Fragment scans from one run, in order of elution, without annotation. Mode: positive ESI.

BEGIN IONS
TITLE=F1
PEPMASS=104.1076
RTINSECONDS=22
104.1044 999
60.0806 307
58.0651 200
59.0730 17
56.0498 10
END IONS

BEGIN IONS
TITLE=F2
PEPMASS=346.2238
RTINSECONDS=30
346.2210 999
329.0057 242
98.9849 134
174.9911 73
253.0025 60
113.0602 49
176.9880 47
329.0775 33
58.0682 32
55.0231 26
251.0007 19
177.0065 13
100.1141 10
118.0575 8
264.1792 8
END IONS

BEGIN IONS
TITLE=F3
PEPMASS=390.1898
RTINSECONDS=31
105.0691 999
106.0728 657
122.0706 380
373.0749 332
79.0554 229
107.0790 223
269.1286 212
349.0616 161
271.9364 142
145.0509 104
106.0815 89
373.1853 83
113.0649 76
END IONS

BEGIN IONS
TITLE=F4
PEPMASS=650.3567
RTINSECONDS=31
387.1808 999
404.2054 595
247.1549 246
264.1786 186
409.1597 179
650.3657 146
219.1727 134
267.1194 94
121.0639 89
105.0702 88
590.1494 79
264.1241 63
369.1724 50
410.1475 47
589.1357 47
147.0645 43
410.1680 39
END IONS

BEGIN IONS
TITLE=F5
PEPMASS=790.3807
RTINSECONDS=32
387.1809 999
404.2072 552
790.3757 220
267.1217 82
105.0704 55
121.0649 32
END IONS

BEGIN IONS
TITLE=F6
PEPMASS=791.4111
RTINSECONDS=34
387.1811 999
388.1847 949
405.2098 595
404.2058 579
267.1235 102
105.0710 73
268.1272 41
121.0660 40
281.1010 31
END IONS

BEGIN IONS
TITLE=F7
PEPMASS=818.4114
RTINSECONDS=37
415.2119 999
432.2395 509
818.4122 286
387.1797 267
404.2093 159
119.0859 105
281.1381 54
END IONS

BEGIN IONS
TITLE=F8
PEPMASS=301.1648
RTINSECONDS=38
180.9803 999
113.0638 250
241.0437 113
301.1635 54
55.0206 54
240.9051 49
241.1516 32
END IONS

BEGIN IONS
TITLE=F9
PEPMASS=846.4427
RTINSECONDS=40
415.2128 999
432.2386 518
846.4395 300
119.0863 93
281.1400 56
END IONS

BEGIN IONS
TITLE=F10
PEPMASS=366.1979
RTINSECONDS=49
279.0964 999
88.1116 459
201.0491 271
223.1009 145
263.0133 94
306.1611 51
282.1812 49
END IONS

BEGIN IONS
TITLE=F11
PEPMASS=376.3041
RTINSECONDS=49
376.3073 999
142.1590 232
256.9655 139
202.1808 109
315.9959 24
100.1160 23
257.9648 22
88.1134 20
195.9187 19
191.1781 19
59.0551 16
123.0784 12
209.1897 12
341.1914 9
294.2099 8
135.1174 8
58.0678 7
359.2113 7
END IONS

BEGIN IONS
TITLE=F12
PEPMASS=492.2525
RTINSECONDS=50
475.2903 999
363.1682 804
307.1118 676
492.2573 606
251.0490 573
88.1122 241
419.2205 214
419.2446 198
327.8927 131
88.1206 113
363.1960 92
327.9163 87
END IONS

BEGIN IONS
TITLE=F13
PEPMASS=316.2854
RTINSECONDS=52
281.2587 999
88.1134 747
299.2085 712
256.9705 556
196.9242 319
263.2414 264
256.9595 261
298.2532 225
244.1365 203
221.1895 193
195.9263 182
258.2491 174
169.1172 169
249.1871 154
195.9532 152
98.9786 129
81.0746 117
71.0907 110
102.0884 98
67.0577 80
149.0692 79
83.0834 59
263.2014 53
256.0153 52
225.1821 49
195.9618 46
191.1794 45
177.1629 43
END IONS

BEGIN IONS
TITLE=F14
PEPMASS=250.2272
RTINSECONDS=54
250.2296 999
208.1829 563
166.1333 426
124.0861 425
81.0734 50
83.0584 42
167.1154 36
215.1329 20
END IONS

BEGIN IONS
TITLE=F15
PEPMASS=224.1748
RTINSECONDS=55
224.1762 999
123.0486 494
165.0673 191
73.0289 63
END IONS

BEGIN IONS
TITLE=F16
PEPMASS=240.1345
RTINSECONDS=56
240.1370 999
127.0896 425
180.9798 300
198.0839 223
157.9769 187
149.0203 182
223.1737 178
179.9980 120
223.1220 44
END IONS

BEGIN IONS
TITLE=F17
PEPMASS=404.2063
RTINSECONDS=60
387.1840 999
105.0713 308
121.0644 234
267.1191 137
299.9241 77
93.0708 76
363.0727 75
129.0566 63
239.1652 49
359.8781 45
281.1049 40
236.9342 36
END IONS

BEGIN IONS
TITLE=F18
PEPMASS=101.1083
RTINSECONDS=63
101.1095 999
59.0641 470
56.0595 66
82.9784 27
60.0440 23
59.0849 15
55.0583 14
END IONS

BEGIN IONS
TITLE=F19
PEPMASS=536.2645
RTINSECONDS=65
519.2425 999
536.2670 745
399.1811 440
133.0669 194
105.0709 194
279.1184 176
519.1266 152
279.1325 37
END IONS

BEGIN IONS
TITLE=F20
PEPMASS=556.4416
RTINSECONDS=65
556.4373 999
289.1545 757
290.1543 559
539.4014 557
371.2291 342
233.0906 286
177.1092 169
133.0822 164
371.2056 87
283.1741 76
290.1819 51
89.0587 49
223.1314 45
END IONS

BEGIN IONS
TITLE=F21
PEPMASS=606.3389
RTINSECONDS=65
606.3403 999
340.2601 153
88.1136 103
74.0960 32
102.1264 29
END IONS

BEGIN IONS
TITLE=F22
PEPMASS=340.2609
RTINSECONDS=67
74.0981 999
340.2624 612
98.9838 74
267.1758 62
213.1243 35
END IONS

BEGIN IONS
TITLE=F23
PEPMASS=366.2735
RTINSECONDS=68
88.1136 999
279.0920 166
100.1125 153
267.1714 55
98.9843 31
END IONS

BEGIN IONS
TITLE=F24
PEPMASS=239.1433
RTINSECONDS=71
197.0885 999
163.0749 545
155.0432 295
105.0337 292
154.0866 265
194.9144 265
180.9777 223
197.1504 200
102.0965 96
84.0797 87
222.1491 71
152.0734 58
128.0330 54
END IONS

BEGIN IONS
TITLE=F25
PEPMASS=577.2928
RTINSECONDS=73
577.2971 999
560.3823 147
59.0612 117
412.9845 31
END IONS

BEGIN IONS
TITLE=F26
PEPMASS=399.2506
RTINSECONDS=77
399.2475 999
338.9646 794
299.1658 395
256.9652 289
199.0710 286
381.2930 79
101.0964 61
88.1178 57
180.9736 55
59.0627 39
98.9768 30
END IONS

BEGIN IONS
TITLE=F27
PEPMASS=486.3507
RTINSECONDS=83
486.3514 999
88.1144 533
399.2456 96
260.0117 77
217.9828 42
100.1135 29
315.1756 17
315.1931 17
END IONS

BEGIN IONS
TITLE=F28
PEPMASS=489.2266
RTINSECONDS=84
489.2303 999
105.0716 579
420.9723 179
278.9086 146
119.0471 80
121.0621 24
END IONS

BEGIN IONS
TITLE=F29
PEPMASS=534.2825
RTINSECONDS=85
534.2890 999
489.2226 691
249.1141 240
369.1677 221
105.0692 131
293.1036 51
439.1418 31
397.0517 30
383.1474 29
END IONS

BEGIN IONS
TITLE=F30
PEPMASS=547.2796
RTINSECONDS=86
547.2747 999
59.0634 130
292.2357 38
530.3724 32
530.3636 17
320.9207 16
119.0827 12
119.0899 12
530.3416 10
530.3942 10
133.0870 8
291.2460 7
89.0623 6
END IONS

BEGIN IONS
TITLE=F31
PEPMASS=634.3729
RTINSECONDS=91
634.3730 999
88.1127 145
617.4262 45
510.8264 23
177.1159 15
547.2616 11
491.2921 10
291.2278 9
133.0863 8
209.1169 7
291.0878 6
617.4567 6
574.1097 5
END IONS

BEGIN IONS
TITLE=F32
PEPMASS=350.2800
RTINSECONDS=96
350.2797 999
225.1955 146
100.1147 77
332.9969 65
227.2001 42
98.9821 39
267.1775 39
254.9890 38
220.9664 35
88.1143 34
84.0824 33
333.3054 33
268.2022 32
83.0864 27
333.1938 22
113.0629 21
249.1652 19
176.9891 16
267.1400 13
266.1489 13
102.1308 8
249.1273 6
224.1015 6
END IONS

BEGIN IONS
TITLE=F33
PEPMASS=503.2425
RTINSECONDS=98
503.2406 999
119.0856 228
322.9669 195
383.1775 153
338.9814 144
105.0715 140
486.3461 115
133.0665 78
293.1012 74
382.9981 68
119.0469 66
339.0197 64
338.9094 56
383.1501 55
397.1683 52
249.0984 41
398.9466 35
369.1788 33
286.9599 29
135.0803 20
END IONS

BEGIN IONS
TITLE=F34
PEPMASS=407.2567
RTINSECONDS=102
155.0107 999
282.0458 857
346.9226 453
222.8848 435
349.0684 363
264.1259 356
253.2497 310
324.1373 306
237.1743 187
365.2490 186
344.9498 181
300.9997 169
298.0879 168
261.9565 157
324.2199 131
304.9858 127
303.0459 127
286.9182 124
286.9539 124
137.1318 114
239.1401 113
389.2689 96
350.1993 91
346.9581 91
81.0736 88
324.1856 88
284.9241 82
242.9914 76
END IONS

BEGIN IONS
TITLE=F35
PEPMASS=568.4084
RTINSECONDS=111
510.3551 999
184.0735 145
568.4073 120
492.3436 74
END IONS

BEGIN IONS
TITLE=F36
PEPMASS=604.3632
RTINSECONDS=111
604.3642 999
88.1128 219
473.2657 113
532.3290 21
104.1050 14
544.3127 10
543.3154 10
END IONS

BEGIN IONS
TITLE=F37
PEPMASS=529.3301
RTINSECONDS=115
529.3282 999
492.3452 135
104.1077 102
499.7975 65
445.2045 56
327.2900 45
527.6445 32
492.2780 30
316.9530 28
162.9492 20
296.0562 20
489.2230 17
309.2122 15
136.9347 15
240.1004 15
86.0984 13
492.3095 13
433.2862 11
490.7862 11
433.1910 10
520.3213 10
184.0766 9
527.6120 9
163.0112 8
433.2655 8
433.2181 7
525.1688 7
489.2521 6
END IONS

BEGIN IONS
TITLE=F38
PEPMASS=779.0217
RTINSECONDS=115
532.3384 999
473.2662 252
516.3627 247
779.0182 223
533.3415 49
104.1081 35
END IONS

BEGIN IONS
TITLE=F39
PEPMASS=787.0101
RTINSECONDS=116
532.3367 999
473.2635 270
787.0084 183
533.3425 42
END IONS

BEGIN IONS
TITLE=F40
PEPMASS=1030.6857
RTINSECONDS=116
1030.6868 999
1019.7063 202
510.3587 70
532.3400 37
776.0123 26
524.3752 16
492.3449 14
1020.7075 12
473.2685 10
982.6093 7
104.1061 6
END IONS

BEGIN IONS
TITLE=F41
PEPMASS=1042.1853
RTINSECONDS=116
532.3369 999
1042.1833 630
533.3393 350
473.2623 329
474.2636 66
END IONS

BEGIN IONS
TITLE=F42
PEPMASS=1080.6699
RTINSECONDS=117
1080.6737 999
532.3401 762
1049.6798 752
1022.7112 381
473.2586 319
1022.6791 176
104.1090 147
954.5734 127
1050.6431 119
1043.6962 118
1050.1606 89
1049.6395 89
1020.1315 88
532.3088 63
998.5656 58
873.4327 54
1050.1962 45
1050.7003 30
1026.6875 29
1022.7545 29
END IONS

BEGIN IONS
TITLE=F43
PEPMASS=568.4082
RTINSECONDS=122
510.3547 999
184.0728 148
568.4074 131
492.3442 65
END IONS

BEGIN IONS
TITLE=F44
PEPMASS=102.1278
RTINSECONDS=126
102.1296 999
60.0481 417
60.0844 268
58.0685 38
74.0986 20
57.0733 13
END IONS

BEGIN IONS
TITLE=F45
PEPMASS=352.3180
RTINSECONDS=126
335.3001 999
335.2635 482
231.9191 301
269.1608 288
279.0916 257
182.0921 237
252.1329 209
95.0840 193
203.1891 188
85.0418 162
185.1522 119
81.0706 119
57.0723 100
88.1220 41
84.0807 40
END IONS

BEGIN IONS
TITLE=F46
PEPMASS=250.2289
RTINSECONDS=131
250.2277 999
166.1343 442
208.1794 406
124.0873 334
208.0767 67
125.1089 60
166.0602 52
149.0698 49
123.0842 37
166.0811 34
164.1225 34
138.0941 31
125.0856 30
151.0850 25
97.0642 20
208.9583 19
208.1104 19
208.1349 19
83.0576 18
167.1505 17
150.0191 16
107.0661 14
END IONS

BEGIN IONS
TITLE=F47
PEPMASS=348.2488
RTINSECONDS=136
348.2508 999
330.9998 642
98.9852 364
176.9874 243
254.9951 160
252.9920 96
244.0379 78
113.0624 71
174.9904 71
253.0027 67
253.0168 48
176.9985 45
100.1170 40
88.1128 28
END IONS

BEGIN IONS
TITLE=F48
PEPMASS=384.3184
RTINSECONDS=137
288.9286 999
59.0645 719
88.1143 704
255.1281 383
193.0862 226
326.2833 223
297.2272 213
281.0093 207
222.9486 185
349.2270 173
219.1801 137
117.0943 134
175.9240 123
311.1782 109
255.1175 99
227.1323 93
194.9246 86
57.0722 70
165.0917 70
123.1186 69
367.3496 59
87.0449 58
340.0174 57
324.2355 56
197.1191 43
147.9407 38
END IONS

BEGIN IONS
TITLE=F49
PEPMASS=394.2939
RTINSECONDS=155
394.2908 999
195.1227 221
377.3242 211
229.9256 126
271.9780 92
127.0912 81
89.0616 63
84.0822 60
149.0252 59
311.1755 40
240.1610 39
359.2802 38
209.1066 37
289.9822 34
150.0323 31
229.8603 31
274.9385 25
267.1382 25
227.1928 23
88.1159 23
102.1306 20
377.2763 20
352.1770 19
152.0309 19
273.9413 17
133.0870 16
191.1120 14
290.0026 9
END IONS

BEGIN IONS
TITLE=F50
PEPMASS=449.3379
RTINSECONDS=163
59.0635 999
449.3395 977
366.1695 181
407.1313 143
221.0598 141
366.1979 136
88.1134 128
389.2273 93
369.0109 91
285.0028 80
389.2454 47
366.2127 45
362.2141 45
306.1751 41
165.0466 30
END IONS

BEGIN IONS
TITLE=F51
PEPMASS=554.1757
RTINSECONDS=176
371.1008 999
355.0698 733
223.0627 264
554.1744 255
281.0513 245
266.9988 228
207.0320 123
537.1478 89
519.1376 54
297.0833 48
341.0178 43
END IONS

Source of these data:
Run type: standard
Method: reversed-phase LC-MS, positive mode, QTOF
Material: lipid standards
Title: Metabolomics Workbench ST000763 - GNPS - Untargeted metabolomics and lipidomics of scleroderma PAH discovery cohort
